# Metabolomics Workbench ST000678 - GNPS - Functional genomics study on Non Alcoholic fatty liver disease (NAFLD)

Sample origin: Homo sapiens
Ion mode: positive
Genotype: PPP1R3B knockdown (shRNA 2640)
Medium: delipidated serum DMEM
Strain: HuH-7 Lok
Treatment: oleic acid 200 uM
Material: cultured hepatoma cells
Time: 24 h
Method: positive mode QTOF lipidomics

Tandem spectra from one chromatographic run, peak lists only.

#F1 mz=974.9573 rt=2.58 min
ABUNDANT [over 50%]	974.9621	659.2858	637.3040
LESS ABUNDANT [15 to 50%]	654.3292	581.2415
LOW ABUNDANCE [up to 15%]	966.4490	660.2891	656.3386	655.3363	640.3035	639.3094	638.3060

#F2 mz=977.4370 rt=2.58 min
ABUNDANT [over 50%]	977.4364	659.2864
LOW ABUNDANCE [up to 15%]	660.2925	637.2988

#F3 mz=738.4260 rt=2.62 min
ABUNDANT [over 50%]	738.4168
LESS ABUNDANT [15 to 50%]	637.3032	102.1282
LOW ABUNDANCE [up to 15%]	659.2809	581.2410	525.1771	102.0915	101.1083

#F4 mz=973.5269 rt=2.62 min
ABUNDANT [over 50%]	638.3082	637.3041
LESS ABUNDANT [15 to 50%]	655.3353	654.3312	639.3112	581.2413
LOW ABUNDANCE [up to 15%]	656.3360	583.2483	582.2452	525.1801

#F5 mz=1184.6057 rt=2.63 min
ABUNDANT [over 50%]	1184.5955	531.2731
LOW ABUNDANCE [up to 15%]	637.3042	548.2946	411.1796	397.2007	119.0850

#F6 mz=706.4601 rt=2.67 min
ABUNDANT [over 50%]	706.4626
LESS ABUNDANT [15 to 50%]	184.0736
LOW ABUNDANCE [up to 15%]	646.3171	69.0471

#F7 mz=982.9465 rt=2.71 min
ABUNDANT [over 50%]	982.9431	675.2590	637.3025
LESS ABUNDANT [15 to 50%]	654.3312
LOW ABUNDANCE [up to 15%]	923.1856	676.2765	655.3303	638.3234	638.2942	638.2756	581.2382	525.1772

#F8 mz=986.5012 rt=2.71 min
ABUNDANT [over 50%]	682.3637	659.2869	637.3005
LESS ABUNDANT [15 to 50%]	676.2660	675.2601	660.3041	660.2803
LOW ABUNDANCE [up to 15%]	945.5188	945.4985	945.4554	933.6997	683.3472	677.2730	677.2453	661.3127	655.3373	654.3461	654.3176	639.3287	638.3038	638.2894	581.2445	581.2250	553.2501	525.1921	350.3496	350.3120	350.2181

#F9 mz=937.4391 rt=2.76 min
ABUNDANT [over 50%]	937.4352	659.2861
LESS ABUNDANT [15 to 50%]	301.1401

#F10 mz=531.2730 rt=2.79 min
ABUNDANT [over 50%]	531.2755
LESS ABUNDANT [15 to 50%]	119.0861
LOW ABUNDANCE [up to 15%]	411.1812	397.2019	307.1171	279.1229	263.1279	243.1030	237.1672	235.1478	135.0795	133.0654

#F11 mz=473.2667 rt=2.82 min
ABUNDANT [over 50%]	473.2639
LOW ABUNDANCE [up to 15%]	471.7513	456.4030	456.3669	456.3448	456.3156	455.3438	455.3122	445.2907	438.3383	432.2705	429.2844	429.2577	420.3271	415.3057	415.2044	413.2797	413.2491	413.2139	410.3488	396.2479	369.2546	339.1998	301.1249	293.2301	195.0635	88.1124	59.0623

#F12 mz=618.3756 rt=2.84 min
ABUNDANT [over 50%]	618.3765
LESS ABUNDANT [15 to 50%]	601.3965	88.1128
LOW ABUNDANCE [up to 15%]	601.3589	600.4392	600.3427	583.3825	577.2996	573.3698	560.3978	560.3560	558.1997	558.1680	556.2190	555.3655	544.2803	531.2710	468.2065	464.2050	455.3408	397.2121	379.2823	263.1219	119.0868	88.0750

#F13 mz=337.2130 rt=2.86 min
ABUNDANT [over 50%]	337.2130	59.0627
LOW ABUNDANCE [up to 15%]	279.0951	254.1563

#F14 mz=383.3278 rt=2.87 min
ABUNDANT [over 50%]	383.3286
LESS ABUNDANT [15 to 50%]	301.1378
LOW ABUNDANCE [up to 15%]	366.2960	365.3427	365.3191	323.2240	323.0216	322.9890	247.2379	163.1450	149.1259	104.9932	102.1269	95.0906	81.0711

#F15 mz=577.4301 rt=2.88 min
ABUNDANT [over 50%]	577.4299	532.2733
LESS ABUNDANT [15 to 50%]	119.0848
LOW ABUNDANCE [up to 15%]	560.2955	531.2494	412.1859	398.2153	398.1968	397.1998	307.1098	279.1710	279.1250	264.1263	263.1330	133.0663	120.0891	102.1270	59.0604

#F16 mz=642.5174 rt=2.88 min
ABUNDANT [over 50%]	642.5138
LOW ABUNDANCE [up to 15%]	625.4857	625.4454	625.4101	582.2446	522.3735	443.1766	415.2544	343.3235	299.2899	177.1148	133.0831	113.1289	111.0897	102.1292	89.0627

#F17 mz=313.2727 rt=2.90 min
ABUNDANT [over 50%]	149.0222	91.0550
LESS ABUNDANT [15 to 50%]	205.0847
LOW ABUNDANCE [up to 15%]	298.1601	295.2027	281.2511	271.9368	271.1179	263.2319	245.2287	245.2156	239.0736	121.0301	107.0856	65.0367

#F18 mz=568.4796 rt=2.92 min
ABUNDANT [over 50%]	568.4734
LOW ABUNDANCE [up to 15%]	551.4615	551.4346	533.4523	527.3704	527.3461	523.2701	504.3214	495.2828	417.3766	355.1596	327.2277	327.1996	317.0921	309.2183	301.2758	243.2314	243.2239	233.1723	161.1341	141.1687	89.0574	87.0819	85.0992	59.0576

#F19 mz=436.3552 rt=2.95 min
ABUNDANT [over 50%]	419.3750	391.2775	377.1251
LESS ABUNDANT [15 to 50%]	395.1555	391.3011	388.2236	335.2235	321.2034	217.0411	195.1294	149.0235	88.1106
LOW ABUNDANCE [up to 15%]	401.3324	401.3168	395.1036	353.1897	351.1648	261.0478	223.1199	167.0387	133.0800	113.0570	84.0841	73.0267

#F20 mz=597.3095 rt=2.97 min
ABUNDANT [over 50%]	597.3058
LOW ABUNDANCE [up to 15%]	539.2816	537.2863	537.2104	403.2021	379.2794	319.1145	219.1714	59.0632

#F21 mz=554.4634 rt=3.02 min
ABUNDANT [over 50%]	554.4649	371.1016	355.0698
LESS ABUNDANT [15 to 50%]	537.4367	281.0521	266.9972	223.0637
LOW ABUNDANCE [up to 15%]	552.4814	537.1450	519.1448	519.1218	420.1869	419.1720	341.0209	297.0807	207.0287

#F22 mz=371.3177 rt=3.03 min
ABUNDANT [over 50%]	355.0595	129.0540	59.0631
LESS ABUNDANT [15 to 50%]	354.2271	353.2987	326.3513	326.3270	326.2982	325.3270	268.9789	267.0125	88.1107	73.0477
LOW ABUNDANCE [up to 15%]	353.2661	268.2686	266.9929	248.9884	111.0405

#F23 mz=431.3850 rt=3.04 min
ABUNDANT [over 50%]	431.3816
LESS ABUNDANT [15 to 50%]	244.1879	228.1949
LOW ABUNDANCE [up to 15%]	386.3240	371.2718	346.1870	244.2522	229.2290	227.1832	226.1738	211.1755	209.1516	199.1978	193.1571	191.1365	181.1588	173.1301	163.1494	147.1194	131.0832	123.1206	95.0828	81.0687	69.0800	67.0534	59.0667	59.0608

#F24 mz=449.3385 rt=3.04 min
ABUNDANT [over 50%]	59.0620
LESS ABUNDANT [15 to 50%]	419.3603	419.3410	414.3383	386.3451	368.3391
LOW ABUNDANCE [up to 15%]	421.2823	414.3691	413.3369	403.2957	403.2827	389.2528	389.0593	386.3722	133.0806

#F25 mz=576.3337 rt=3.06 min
ABUNDANT [over 50%]	576.3293	531.2697
LESS ABUNDANT [15 to 50%]	119.0847
LOW ABUNDANCE [up to 15%]	559.3781	531.3289	411.1754	397.2054	307.1236	281.1611	280.1700	280.1507	279.1615	263.1253	205.0815	150.0234	149.0220	133.0624

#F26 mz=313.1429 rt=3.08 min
ABUNDANT [over 50%]	149.0236	91.0544
LESS ABUNDANT [15 to 50%]	281.2449	205.0839
LOW ABUNDANCE [up to 15%]	296.3297	296.2584	296.1995	296.1909	295.2135	263.2344	253.2590	253.2468	239.0676	212.1368	163.1475	137.1279	121.1056	121.0327

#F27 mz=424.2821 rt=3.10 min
ABUNDANT [over 50%]	424.2795
LESS ABUNDANT [15 to 50%]	422.2742	407.3340	323.2188	237.1514
LOW ABUNDANCE [up to 15%]	407.3587	389.3330	383.2545	323.2057	309.2305	266.1561	239.1514	96.9927	89.0547	59.0633	57.0704

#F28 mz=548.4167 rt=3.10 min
ABUNDANT [over 50%]	548.4174
LESS ABUNDANT [15 to 50%]	531.2754
LOW ABUNDANCE [up to 15%]	531.4149	531.3873	411.1821	397.2123	397.1977	381.2048	307.1192	279.1206	270.2860	270.2739	263.1277	243.0999	237.1467	199.1075	133.0658	119.0860	59.0621

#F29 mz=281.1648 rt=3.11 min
ABUNDANT [over 50%]	151.0275	150.0247	149.0220
LESS ABUNDANT [15 to 50%]	281.1626	207.0893
LOW ABUNDANCE [up to 15%]	266.1080	239.1641	206.0911	205.0870	197.1008	123.0337	122.0308	121.0276	93.0313

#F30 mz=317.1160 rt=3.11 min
ABUNDANT [over 50%]	317.1145
LOW ABUNDANCE [up to 15%]	299.2354	256.9602	256.8865	154.9242	95.0832	59.0616

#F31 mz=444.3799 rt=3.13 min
ABUNDANT [over 50%]	444.3840
LESS ABUNDANT [15 to 50%]	310.2149	309.2092	59.0610
LOW ABUNDANCE [up to 15%]	427.3133	426.3612	409.3669	384.3026	384.2459	381.3270	323.2285	310.2400	185.1200	139.1100	102.1248	88.1112

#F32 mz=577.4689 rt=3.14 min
ABUNDANT [over 50%]	88.1123	59.0626
LESS ABUNDANT [15 to 50%]	532.2769	519.3729	517.2499	517.2275	281.1618	280.1669	119.0824
LOW ABUNDANCE [up to 15%]	575.6217	541.2546	519.4020	517.2057	517.1768	495.2396	475.3859	443.1767	428.3366	398.2062	281.1704	279.1539	239.1241	232.9668	232.9528	205.0754	150.0246	149.0202	146.0907

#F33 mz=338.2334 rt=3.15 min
ABUNDANT [over 50%]	59.0629
LESS ABUNDANT [15 to 50%]	254.1533	60.0825	60.0627
LOW ABUNDANCE [up to 15%]	321.2832	321.1992	321.1841	303.2654	303.1487	296.1902	280.0898	279.1582	255.1218	149.0173	131.0750	84.0801

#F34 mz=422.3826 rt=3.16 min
ABUNDANT [over 50%]	405.3589
LESS ABUNDANT [15 to 50%]	422.3869
LOW ABUNDANCE [up to 15%]	420.8363	404.2500	387.3257	381.1839	362.1571	323.2342	321.2182	209.1307	195.1190	177.1146	133.0840	127.1093	89.0594	60.0812	59.0627

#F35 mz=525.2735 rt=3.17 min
ABUNDANT [over 50%]	525.2796	465.2446	405.2281
LESS ABUNDANT [15 to 50%]	484.3090	465.2659	400.2734	391.2115
LOW ABUNDANCE [up to 15%]	465.2927	423.2488	405.1984	367.2677	247.0849	213.0075	212.9891

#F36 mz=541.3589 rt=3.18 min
ABUNDANT [over 50%]	541.3583
LESS ABUNDANT [15 to 50%]	481.2174
LOW ABUNDANCE [up to 15%]	523.3535	523.2468	483.3355	481.3255	481.2946	467.1887	416.3152	402.0013	367.2704	347.2269	315.2663	301.1589	262.9931	262.9804	242.1083	219.1754	219.1337	59.0608

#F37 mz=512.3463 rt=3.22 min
ABUNDANT [over 50%]	512.3447
LOW ABUNDANCE [up to 15%]	495.3844	495.2352	494.3781	477.2298	471.3409	417.3487	387.2857	327.2104	327.1922	326.2234	311.2900	309.2067	262.2565	239.1460	221.1376	148.0362	127.1068	107.0859

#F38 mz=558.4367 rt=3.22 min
ABUNDANT [over 50%]	558.4292
LOW ABUNDANCE [up to 15%]	541.3961	522.2111	500.3635	498.1606	345.1693	345.1562	285.1849	257.2520	199.2013	177.1094	122.0742	71.0898	59.0610

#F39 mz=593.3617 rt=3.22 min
ABUNDANT [over 50%]	593.3591
LESS ABUNDANT [15 to 50%]	363.1742
LOW ABUNDANCE [up to 15%]	576.3690	576.3538	533.2615	533.2137	533.1730	520.2878	475.3026	475.2837	419.2379	419.2201	363.1986	363.1502	307.1089	251.0553	59.0610

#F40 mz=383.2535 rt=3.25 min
ABUNDANT [over 50%]	383.2547	323.2253
LOW ABUNDANCE [up to 15%]	366.3002	365.3205	365.3063	341.2380	324.2280	301.1427

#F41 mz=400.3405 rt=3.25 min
ABUNDANT [over 50%]	400.3372	383.3185	291.2700
LESS ABUNDANT [15 to 50%]	365.3066	273.2574
LOW ABUNDANCE [up to 15%]	383.1957	382.3193	365.2690	311.3010	245.2437	179.1815	175.1486	169.1669	161.1302	149.1273	147.1130	135.1178	133.1025	123.1142	119.0864	109.1004	99.0820	95.0885	93.0707	88.1151	83.0860	81.0696	67.0566

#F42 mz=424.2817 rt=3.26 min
ABUNDANT [over 50%]	323.2253
LESS ABUNDANT [15 to 50%]	424.2820	383.2482
LOW ABUNDANCE [up to 15%]	364.2554	266.1526	237.1506

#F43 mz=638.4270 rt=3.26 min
ABUNDANT [over 50%]	638.4258
LOW ABUNDANCE [up to 15%]	621.3260	621.2999	603.3057	582.2471	581.2466	526.2040	525.2186	464.9932	394.1029	354.1924	337.0340	59.0622

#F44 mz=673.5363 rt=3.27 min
ABUNDANT [over 50%]	673.5340	329.2406
LESS ABUNDANT [15 to 50%]	613.5021	367.2792
LOW ABUNDANCE [up to 15%]	389.2767	389.2525

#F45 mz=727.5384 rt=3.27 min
ABUNDANT [over 50%]	667.5149
LOW ABUNDANCE [up to 15%]	727.5363	664.4370	607.4997	443.2710	383.2505	323.2268	309.2094

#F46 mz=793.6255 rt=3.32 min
ABUNDANT [over 50%]	408.2947
LOW ABUNDANCE [up to 15%]	776.4592	730.4443	717.6060	711.4826	487.2412	407.0047	403.3313	362.3094	266.1771	250.1796	221.1729	217.1871	136.0432

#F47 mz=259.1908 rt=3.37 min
ABUNDANT [over 50%]	158.0111	98.9750
LESS ABUNDANT [15 to 50%]	244.1298	244.1189	230.1048	229.1057	218.0315	215.0821	200.1270
LOW ABUNDANCE [up to 15%]	244.1452	202.0815	199.0343	95.0597	59.0637

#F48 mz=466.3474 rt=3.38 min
ABUNDANT [over 50%]	466.3425	408.2939	59.0629
LOW ABUNDANCE [up to 15%]	449.3745	449.1671	406.2382	405.2189	324.2477	323.2230	137.1318	88.1114	74.1004

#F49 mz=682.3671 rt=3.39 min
ABUNDANT [over 50%]	682.3649
LESS ABUNDANT [15 to 50%]	637.3438
LOW ABUNDANCE [up to 15%]	673.9978	673.4762	665.5308	665.4707	665.3895	665.3477	665.3267	665.2960	581.2879	545.2642	531.2754	408.2976	353.1845	307.1114	237.1657	177.1123	133.0874	59.0621

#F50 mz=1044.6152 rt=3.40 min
ABUNDANT [over 50%]	1044.6304	654.3334	637.3170	408.2918
LOW ABUNDANCE [up to 15%]	581.2829	391.2770	136.0441

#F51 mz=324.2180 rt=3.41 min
ABUNDANT [over 50%]	324.2165	149.0220
LESS ABUNDANT [15 to 50%]	279.1602	205.0838
LOW ABUNDANCE [up to 15%]	306.1144	294.2812	289.1681	279.1835	264.2706	242.2443	223.1403	223.1139	181.0603	113.0696	113.0568	99.0454	57.0726
